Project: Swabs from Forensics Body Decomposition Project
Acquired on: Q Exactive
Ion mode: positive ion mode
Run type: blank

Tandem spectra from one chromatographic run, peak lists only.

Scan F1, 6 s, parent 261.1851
strong (>30%): 261.185 155.975
medium (5-30%): 149.025 177.985 116.054 205.125 154.968 120.082 137.966
weak (<5%): 145.991 255.937 102.949 136.854 113.965 219.080 96.028

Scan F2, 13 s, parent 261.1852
strong (>30%): 261.189
medium (5-30%): 149.025 205.125 120.081
weak (<5%): 116.054 86.061 219.177 121.085 203.130 135.082 200.224 245.117

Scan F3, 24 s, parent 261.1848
strong (>30%): 261.185
medium (5-30%): 149.023 205.125
weak (<5%): 95.087 163.113 177.130 202.118 191.159

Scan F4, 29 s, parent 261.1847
strong (>30%): 261.189
medium (5-30%): 149.023 205.125
weak (<5%): 116.054 150.028 163.077

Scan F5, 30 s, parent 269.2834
strong (>30%): 247.875 155.975 113.965 186.224 246.882
medium (5-30%): 141.960 84.961 159.972 221.887 245.888 220.887 97.102 260.935 131.975 216.875 266.925 249.882 218.890 265.884 95.087 83.087 236.901 209.893 250.879 263.907 264.919 81.071 222.885 259.898 240.877 90.948 226.957 102.949 217.892 228.917 200.923

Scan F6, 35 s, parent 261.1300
strong (>30%): 261.130
medium (5-30%): 237.908 84.960 256.944 238.933 149.025 120.082 255.920
weak (<5%): 116.054 256.884 239.042 205.125 112.094 90.978

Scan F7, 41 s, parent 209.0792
strong (>30%): 203.938 200.918 186.965 149.060 185.928
medium (5-30%): 192.102 84.960 209.082 190.934 177.057 107.087 87.045 151.041 186.938 93.071
weak (<5%): 95.087 204.941 182.910 135.118 97.066 150.066 105.035 176.983 83.087 107.050 191.073 83.050 99.045 147.118 121.066 81.035 198.926 167.978 105.071 187.030 184.970

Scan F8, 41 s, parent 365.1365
strong (>30%): 365.136
medium (5-30%): 90.978 140.070 336.922 356.754 75.040 321.977
weak (<5%): 90.939

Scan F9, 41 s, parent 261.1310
strong (>30%): 261.130
medium (5-30%): 237.909 84.960 238.933 149.025 256.943
weak (<5%): 120.082 256.885 239.041 255.920 95.050 220.885 194.198 230.088 181.920 163.113

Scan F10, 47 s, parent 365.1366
strong (>30%): 365.135
medium (5-30%): 90.978 315.890 191.159

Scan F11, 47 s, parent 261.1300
strong (>30%): 261.130
medium (5-30%): 237.908 238.930 84.960 256.944 149.025 120.082
weak (<5%): 116.054 205.125 239.043 105.035 116.953

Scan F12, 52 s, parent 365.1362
strong (>30%): 365.136
medium (5-30%): 90.978 77.911 137.956

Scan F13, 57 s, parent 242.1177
strong (>30%): 105.034
medium (5-30%): 242.117 106.038 220.909 196.943 218.962 195.946 219.959
weak (<5%): 84.961

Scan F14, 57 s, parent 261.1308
strong (>30%): 261.131
medium (5-30%): 238.930 84.960 237.912 149.025 256.944
weak (<5%): 256.886 102.971 205.126 192.149 120.082 87.010

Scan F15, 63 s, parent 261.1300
strong (>30%): 261.130
medium (5-30%): 237.912 84.960 238.933 149.025 256.944 120.082
weak (<5%): 244.939 250.904 205.124 223.023 256.884 155.001 83.086 128.830

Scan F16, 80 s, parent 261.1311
strong (>30%): 261.131
medium (5-30%): 84.960 238.930 149.025 256.944 237.912 238.896
weak (<5%): 120.082 116.055 235.015 255.920 205.125 242.910 176.111 158.136 194.945 96.008

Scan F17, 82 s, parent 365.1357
strong (>30%): 365.136
medium (5-30%): 90.978 283.250 238.073 276.016 342.867 250.839
weak (<5%): 181.020

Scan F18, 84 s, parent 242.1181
strong (>30%): 105.034 242.118
medium (5-30%): 106.037 196.942 195.946 218.963 220.908
weak (<5%): 84.961 219.957 194.946

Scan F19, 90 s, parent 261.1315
strong (>30%): 261.131
medium (5-30%): 237.909 84.961 149.026 238.932
weak (<5%): 256.942 203.072 120.082 159.082 90.978 116.054 255.922 132.871 205.124 239.041 163.113 165.052 116.965

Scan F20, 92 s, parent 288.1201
strong (>30%): 288.120 90.977 124.088
medium (5-30%): 166.100 256.944 220.938 237.911 266.928 84.961 165.116 248.904 264.879 226.895 264.909 265.902 237.085 163.954
weak (<5%): 178.849

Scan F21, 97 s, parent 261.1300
strong (>30%): 261.131
medium (5-30%): 237.909 256.944 84.961 149.025 238.933
weak (<5%): 205.123 120.082 90.978 91.924 239.041 244.939 245.090 116.054 202.892

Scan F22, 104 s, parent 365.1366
strong (>30%): 365.136
medium (5-30%): 90.978 140.069 100.076
weak (<5%): 250.125 286.220 102.111

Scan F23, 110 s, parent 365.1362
strong (>30%): 365.135
medium (5-30%): 90.978 178.864 101.135 169.925 214.768 140.070

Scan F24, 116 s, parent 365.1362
strong (>30%): 365.135
medium (5-30%): 140.070 90.978
weak (<5%): 144.079 144.031

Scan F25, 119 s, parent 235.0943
strong (>30%): 213.922 235.094
medium (5-30%): 201.922 183.913 117.998 203.941 99.988 231.936 177.057 84.961 179.109 206.981 90.978 177.092
weak (<5%): 207.056 212.967 230.959 188.970 95.087 219.935 169.935 113.965 195.915

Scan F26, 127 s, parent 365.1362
strong (>30%): 365.136
medium (5-30%): 90.978 140.070
weak (<5%): 96.015 258.321

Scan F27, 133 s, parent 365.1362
strong (>30%): 365.136
medium (5-30%): 90.978
weak (<5%): 206.931 164.054 104.129

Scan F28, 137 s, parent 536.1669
strong (>30%): 299.061 167.055
medium (5-30%): 300.062 91.059 415.044 344.981 149.046 281.055 223.065 239.097 301.062 225.046
weak (<5%): 359.031 416.043

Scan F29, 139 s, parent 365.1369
strong (>30%): 365.136
medium (5-30%): 90.978 140.069
weak (<5%): 332.750 210.211 338.840 259.295 135.020 100.059 90.930

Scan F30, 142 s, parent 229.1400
strong (>30%): 229.141
medium (5-30%): 84.960 192.913 148.089
weak (<5%): 210.924 124.089 200.921 218.932 189.116 207.947 211.128 213.114 184.932 107.061 105.035 102.971 174.901 95.087 109.102 148.053 149.072 216.221 212.133 192.897

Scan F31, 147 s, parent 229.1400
strong (>30%): 229.141
medium (5-30%): 84.960 192.911 148.089 218.932 207.948 211.128 210.922 200.921 189.115 164.985
weak (<5%): 124.088 109.103 95.086 213.115 102.971 149.072 107.062 190.919 81.071 220.909 105.035 148.054 107.087 141.093 112.105

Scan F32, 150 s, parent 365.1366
strong (>30%): 365.136
medium (5-30%): 90.978 140.070 87.045
weak (<5%): 294.351 351.408 114.085

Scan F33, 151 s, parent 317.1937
strong (>30%): 317.193
medium (5-30%): 106.066 89.061
weak (<5%): 294.871 285.899 297.958 200.768 102.069

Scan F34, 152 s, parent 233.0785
strong (>30%): 84.960 210.951 233.078 99.987 117.998 228.961 176.940 193.133 206.981
medium (5-30%): 88.023 204.936 222.946 188.970 207.057 158.929 193.932 229.996 208.957 194.952 211.987 182.916 136.010 179.107 197.097 147.082

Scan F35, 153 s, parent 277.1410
strong (>30%): 277.141 149.023 213.922 80.948 254.911
medium (5-30%): 87.045 272.924 233.072 219.059 95.087 235.172 196.022 237.911 201.925 107.087 81.071
weak (<5%): 84.961 273.924 161.061 231.936 272.706 135.091 214.926 105.055

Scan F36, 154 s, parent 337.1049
strong (>30%): 337.104
medium (5-30%): 149.071
weak (<5%): 296.155 150.076 80.949 315.889 222.081 176.073 172.888 252.859 172.906 159.809 186.085 201.214 138.013

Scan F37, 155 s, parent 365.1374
strong (>30%): 365.142
medium (5-30%): 90.978
weak (<5%): 224.940

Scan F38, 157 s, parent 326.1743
strong (>30%): 326.174 249.091 151.088 221.099
medium (5-30%): 89.061 267.105 105.035 133.087 281.902 140.070 322.930

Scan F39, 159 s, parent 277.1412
strong (>30%): 277.141 149.023
medium (5-30%): 254.910 213.923 80.948 219.060 272.924
weak (<5%): 231.936 233.073 201.925 87.045 81.071 90.978 105.072 114.981 223.080 109.102 128.969

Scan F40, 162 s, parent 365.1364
strong (>30%): 90.978 140.069 206.930
medium (5-30%): 343.200 82.869
